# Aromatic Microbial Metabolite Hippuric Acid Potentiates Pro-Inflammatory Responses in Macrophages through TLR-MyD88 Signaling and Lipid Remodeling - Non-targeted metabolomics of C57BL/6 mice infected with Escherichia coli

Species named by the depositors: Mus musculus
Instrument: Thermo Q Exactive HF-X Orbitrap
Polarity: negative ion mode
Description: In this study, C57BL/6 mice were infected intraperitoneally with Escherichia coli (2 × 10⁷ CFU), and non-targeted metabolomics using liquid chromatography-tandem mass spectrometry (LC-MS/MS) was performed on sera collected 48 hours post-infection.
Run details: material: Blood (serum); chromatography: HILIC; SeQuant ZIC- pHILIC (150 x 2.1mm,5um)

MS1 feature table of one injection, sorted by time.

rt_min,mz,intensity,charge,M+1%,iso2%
11.02,219.1754,4.9e6,-,-,-
11.02,87.0451,3.5e6,-,-,-
11.02,115.0400,8.3e5,-,-,-
11.02,75.0451,1.2e5,-,-,-
11.02,748.7771,1.1e5,-,-,-
11.04,84.0091,2.6e6,-,-,-
11.04,351.3111,1.5e5,-,-,-
11.06,96.9601,3.3e6,-,-,-
11.06,174.9518,1.2e6,-,-,-
11.06,174.9382,5.2e5,-,-,-
11.06,174.9472,3.6e5,-,-,-
11.06,106.9646,2.7e5,-,-,-
11.06,386.0446,1.3e5,-,-,-
11.06,114.9379,1.2e5,-,-,-
11.06,737.7864,1.0e5,-,-,-
11.08,726.7956,3.1e6,1,10,-
11.08,191.0197,2.8e6,-,-,-
11.08,448.8978,1.1e6,-,-,-
11.08,180.0666,1.6e5,-,-,-
11.08,624.8626,1.5e5,-,-,-
11.08,156.9297,1.5e5,-,-,-
11.08,196.9259,1.3e5,-,-,-
11.08,87.4763,1.1e5,-,-,-
11.08,183.1389,9.5e4,-,-,-
11.10,121.0294,4.4e6,-,-,-
11.10,88.9880,3.8e6,-,-,-
11.10,174.9522,1.8e6,-,-,-
11.10,248.8870,5.6e5,-,-,-
11.10,350.9078,3.9e5,-,-,-
11.10,254.8808,3.2e5,-,-,-
11.10,275.8856,1.2e5,-,-,-
11.10,155.0713,1.1e5,-,-,-
11.12,143.1077,5.3e6,-,-,-
11.12,115.0764,4.9e6,-,-,-
11.12,87.0451,3.8e6,-,-,-
11.12,129.0920,2.7e6,-,-,-
11.12,73.0294,2.5e6,-,-,-
11.12,249.8848,6.5e5,-,-,-
11.12,174.9368,5.0e5,-,-,-
11.12,216.9342,4.9e5,-,-,-
11.12,87.7312,4.9e5,-,-,-
11.12,528.8893,4.0e5,-,-,-
11.12,106.9646,3.6e5,-,-,-
11.12,902.7595,3.5e5,-,-,-
11.12,724.8178,3.0e5,-,-,-
11.12,626.8399,2.5e5,-,-,-
11.12,703.8527,1.2e5,-,-,-
11.12,637.8304,1.1e5,-,-,-
11.12,167.0349,1.0e5,-,-,-
11.14,219.1755,5.2e6,-,-,-
11.14,175.9599,2.4e6,-,-,-
11.14,534.8708,4.3e5,-,-,-
11.14,87.7320,3.5e5,-,-,-
11.14,138.9355,2.4e5,-,-,-
11.14,890.7879,2.2e5,-,-,-
11.14,174.2847,1.9e5,-,-,-
11.14,414.8312,1.3e5,-,-,-
11.14,408.8360,1.2e5,-,-,-
11.14,588.7988,1.2e5,-,-,-
11.14,450.8756,1.1e5,-,-,-
11.14,149.0971,1.0e5,-,-,-
11.16,214.9367,4.0e6,-,-,-
11.16,171.1391,2.0e6,-,-,-
11.16,200.9531,4.3e5,-,-,-
11.16,900.7869,1.7e5,-,-,-
11.16,638.8129,1.4e5,-,-,-
11.16,538.8578,1.2e5,-,-,-
11.16,91.9314,1.2e5,-,-,-
11.16,239.0598,1.1e5,-,-,-
11.17,194.9275,2.6e6,-,-,-
11.17,138.9706,7.4e5,-,-,-
11.17,256.8777,2.3e5,-,-,-
11.17,625.8551,1.2e5,-,-,-
11.19,174.9610,1.6e6,1,6,-
11.19,702.8500,1.2e6,-,-,-
11.19,157.9493,5.1e5,-,-,-
11.19,111.0087,3.0e5,-,-,-
11.19,802.8051,2.3e5,-,-,-
11.19,230.8764,1.6e5,-,-,-
11.19,725.8120,1.3e5,-,-,-
11.19,87.9768,1.3e5,-,-,-
11.19,169.1233,1.3e5,-,-,-
11.21,101.0607,5.0e6,-,-,-
11.21,121.0295,4.6e6,-,-,-
11.21,94.9903,2.1e6,-,-,-
11.21,174.9492,5.3e5,-,-,-
11.21,174.9757,4.9e5,-,-,-
11.21,403.8322,2.5e5,-,-,-
11.21,174.9145,2.0e5,-,-,-
11.21,254.9136,1.7e5,-,-,-
11.21,196.8854,1.5e5,-,-,-
11.21,354.8390,1.4e5,-,-,-
11.21,199.9568,1.3e5,-,-,-
11.21,533.8745,1.2e5,-,-,-
11.21,814.7779,1.1e5,-,-,-
11.23,73.0295,2.4e6,-,-,-
11.23,448.8883,9.5e5,-,-,-
11.23,174.9378,6.1e5,-,-,-
11.23,174.9633,5.2e5,-,-,-
11.23,215.9374,4.8e5,-,-,-
